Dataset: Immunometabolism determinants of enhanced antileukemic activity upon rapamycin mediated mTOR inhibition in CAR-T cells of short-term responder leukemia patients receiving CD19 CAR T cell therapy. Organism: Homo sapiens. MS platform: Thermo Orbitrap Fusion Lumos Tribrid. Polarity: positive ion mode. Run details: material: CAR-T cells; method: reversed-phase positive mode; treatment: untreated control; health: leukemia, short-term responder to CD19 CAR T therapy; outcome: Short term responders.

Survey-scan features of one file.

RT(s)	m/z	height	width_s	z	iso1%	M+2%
1009	287.0892	5.7e5	7	-	-	-
1009	235.1694	5.2e5	7	-	-	-
1010	752.5584	1.6e6	18	1	40	-
1010	681.4837	8.5e5	23	-	-	-
1010	828.5506	8.4e5	16	-	-	-
1010	339.1204	7.4e5	8	-	-	-
1010	798.1619	7.2e5	3	1	70	-
1010	230.1398	6.4e5	28	-	-	-
1010	363.1779	5.9e5	15	-	-	-
1010	529.2994	5.8e5	4	-	-	-
1010	250.1439	5.0e5	8	-	-	-
1010	223.1695	4.8e5	4	-	-	-
1010	467.3001	4.4e5	6	-	-	-
1010	357.1310	1.1e6	13	-	-	-
1010	725.5583	9.0e5	9	-	-	-
1010	249.1484	7.2e5	18	-	-	-
1010	296.1555	5.7e5	9	-	-	-
1010	343.1153	5.4e5	14	-	-	-
1010	830.5648	5.1e5	5	-	-	-
1010	581.3305	4.1e5	4	-	-	-
1011	395.3884	2.0e6	8	1	39	-
1011	168.0655	1.6e6	84	-	-	-
1011	685.4354	1.4e6	15	-	-	-
1011	782.1876	1.0e6	11	-	-	-
1011	810.5976	9.2e5	33	-	-	-
1011	631.3300	7.1e5	4	-	-	-
1011	475.1943	7.0e5	12	-	-	-
1011	463.4146	7.0e5	6	-	-	-
1011	742.1945	6.4e5	6	-	-	-
1011	507.4773	5.1e5	3	-	-	-
1011	832.5836	5.1e5	14	-	-	-
1011	277.1046	5.0e5	5	-	-	-
1011	398.1872	4.9e5	4	-	-	-
1011	807.5722	2.1e6	27	-	-	-
1011	439.1938	1.1e6	41	-	-	-
1011	786.5999	9.9e5	23	-	-	-
1011	105.9536	8.3e5	11	-	-	-
1011	314.1665	6.8e5	8	-	-	-
1011	215.1278	6.1e5	9	-	-	-
1011	255.1955	5.6e5	7	-	-	-
